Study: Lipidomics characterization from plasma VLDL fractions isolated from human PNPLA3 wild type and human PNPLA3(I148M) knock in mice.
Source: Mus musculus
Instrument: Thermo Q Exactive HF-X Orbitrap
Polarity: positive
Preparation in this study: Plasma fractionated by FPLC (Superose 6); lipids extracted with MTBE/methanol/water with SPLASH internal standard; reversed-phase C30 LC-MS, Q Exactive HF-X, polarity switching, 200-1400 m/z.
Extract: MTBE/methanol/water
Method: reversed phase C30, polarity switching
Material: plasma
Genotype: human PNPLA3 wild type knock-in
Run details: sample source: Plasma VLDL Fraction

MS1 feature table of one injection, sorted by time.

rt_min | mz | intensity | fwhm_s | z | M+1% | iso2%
1.15 | 283.152 | 2.5e5 | 11 | - | - | -
1.15 | 301.162 | 2.1e5 | 12 | - | - | -
1.15 | 341.136 | 2.1e5 | 11 | - | - | -
1.15 | 241.143 | 1.6e5 | 11 | - | - | -
1.15 | 253.141 | 1.6e5 | 15 | - | - | -
1.15 | 293.137 | 1.5e5 | 23 | - | - | -
1.15 | 296.207 | 1.4e5 | 14 | - | - | -
1.15 | 242.175 | 1.3e5 | 14 | - | - | -
1.15 | 267.120 | 1.3e5 | 14 | - | - | -
1.15 | 234.149 | 1.2e5 | 24 | - | - | -
1.15 | 351.178 | 1.2e5 | 13 | - | - | -
1.15 | 341.157 | 1.2e5 | 9 | - | - | -
1.15 | 455.189 | 1.1e5 | 8 | - | - | -
1.15 | 279.120 | 9.9e4 | 8 | - | - | -
1.17 | 251.125 | 2.3e5 | 12 | - | - | -
1.17 | 256.154 | 1.9e5 | 13 | - | - | -
1.17 | 297.167 | 1.7e5 | 13 | - | - | -
1.17 | 213.148 | 1.4e5 | 11 | - | - | -
1.17 | 294.191 | 1.3e5 | 12 | - | - | -
1.17 | 367.172 | 1.2e5 | 13 | - | - | -
1.17 | 353.194 | 1.1e5 | 14 | - | - | -
1.18 | 325.162 | 2.4e5 | 13 | - | - | -
1.18 | 210.170 | 2.1e5 | 12 | - | - | -
1.18 | 228.138 | 1.7e5 | 11 | - | - | -
1.18 | 284.185 | 1.5e5 | 15 | - | - | -
1.18 | 238.201 | 1.4e5 | 13 | - | - | -
1.18 | 260.149 | 1.4e5 | 16 | - | - | -
1.18 | 306.191 | 1.3e5 | 10 | - | - | -
1.18 | 228.160 | 1.3e5 | 14 | - | - | -
1.18 | 230.154 | 1.2e5 | 9 | - | - | -
1.18 | 218.154 | 1.2e5 | 5 | - | - | -
1.18 | 227.127 | 1.1e5 | 7 | - | - | -
1.18 | 209.117 | 1.1e5 | 14 | - | - | -
1.20 | 260.201 | 4.7e5 | 13 | 1 | 27 | -
1.20 | 309.227 | 4.6e5 | 10 | - | - | -
1.20 | 340.137 | 3.5e5 | 8 | - | - | -
1.20 | 234.185 | 3.5e5 | 13 | - | - | -
1.20 | 252.217 | 3.3e5 | 12 | - | - | -
1.20 | 230.175 | 3.3e5 | 13 | - | - | -
1.20 | 265.141 | 3.2e5 | 10 | - | - | -
1.20 | 266.173 | 3.1e5 | 11 | - | - | -
1.20 | 281.173 | 3.0e5 | 12 | - | - | -
1.20 | 266.196 | 2.9e5 | 11 | - | - | -
1.20 | 257.172 | 2.8e5 | 11 | - | - | -
1.20 | 280.176 | 2.7e5 | 11 | - | - | -
1.20 | 265.201 | 2.7e5 | 11 | - | - | -
1.20 | 287.183 | 2.7e5 | 9 | - | - | -
1.20 | 326.254 | 2.6e5 | 9 | - | - | -
1.20 | 329.193 | 2.6e5 | 13 | - | - | -
1.20 | 575.232 | 2.5e5 | 7 | - | - | -
1.20 | 279.157 | 2.5e5 | 13 | - | - | -
1.20 | 225.149 | 2.5e5 | 12 | - | - | -
1.20 | 267.157 | 2.4e5 | 13 | - | - | -
1.20 | 313.162 | 2.4e5 | 10 | - | - | -
1.20 | 302.196 | 2.4e5 | 11 | - | - | -
1.20 | 236.163 | 2.4e5 | 9 | - | - | -
1.20 | 350.181 | 2.3e5 | 9 | - | - | -
1.20 | 321.166 | 2.2e5 | 10 | - | - | -
1.20 | 293.172 | 2.2e5 | 12 | - | - | -
1.20 | 311.183 | 2.1e5 | 12 | - | - | -
1.20 | 269.173 | 2.1e5 | 21 | - | - | -
1.20 | 268.212 | 2.1e5 | 11 | - | - | -
1.20 | 206.118 | 2.0e5 | 12 | - | - | -
1.20 | 318.191 | 2.0e5 | 10 | - | - | -
1.20 | 258.206 | 1.9e5 | 13 | - | - | -
1.20 | 373.220 | 1.9e5 | 11 | - | - | -
1.20 | 222.147 | 1.9e5 | 13 | - | - | -
1.20 | 286.201 | 1.8e5 | 9 | - | - | -
1.20 | 384.296 | 1.7e5 | 10 | - | - | -
1.20 | 290.196 | 1.7e5 | 7 | - | - | -
1.20 | 337.197 | 1.7e5 | 11 | - | - | -
1.20 | 216.159 | 1.7e5 | 13 | - | - | -
1.20 | 210.128 | 1.7e5 | 10 | - | - | -
1.20 | 536.243 | 1.7e5 | 12 | - | - | -
1.20 | 301.198 | 1.7e5 | 9 | - | - | -
1.20 | 346.253 | 1.7e5 | 5 | - | - | -
1.20 | 311.146 | 1.7e5 | 13 | - | - | -
1.20 | 378.212 | 1.7e5 | 8 | - | - | -
1.20 | 249.146 | 1.6e5 | 11 | - | - | -
1.20 | 288.196 | 1.5e5 | 11 | - | - | -
1.20 | 274.216 | 1.5e5 | 11 | - | - | -
1.20 | 339.178 | 1.5e5 | 16 | - | - | -
1.20 | 291.157 | 1.5e5 | 13 | - | - | -
1.20 | 323.146 | 1.4e5 | 14 | - | - | -
1.20 | 345.188 | 1.4e5 | 13 | - | - | -
1.20 | 337.162 | 1.4e5 | 12 | - | - | -
1.20 | 389.251 | 1.3e5 | 10 | - | - | -
1.20 | 369.188 | 1.3e5 | 11 | - | - | -
1.20 | 208.169 | 1.3e5 | 14 | - | - | -
1.20 | 237.148 | 1.3e5 | 14 | - | - | -
1.20 | 302.211 | 1.3e5 | 7 | - | - | -
1.20 | 279.180 | 1.2e5 | 8 | - | - | -
1.20 | 305.173 | 1.2e5 | 11 | - | - | -
1.20 | 300.217 | 1.1e5 | 12 | - | - | -
1.20 | 335.183 | 1.1e5 | 13 | - | - | -
1.20 | 442.337 | 1.0e5 | 6 | - | - | -
1.20 | 314.233 | 1.0e5 | 15 | - | - | -
1.20 | 276.196 | 1.0e5 | 6 | - | - | -
1.20 | 330.227 | 1.0e5 | 12 | - | - | -
1.20 | 324.202 | 1.0e5 | 8 | - | - | -
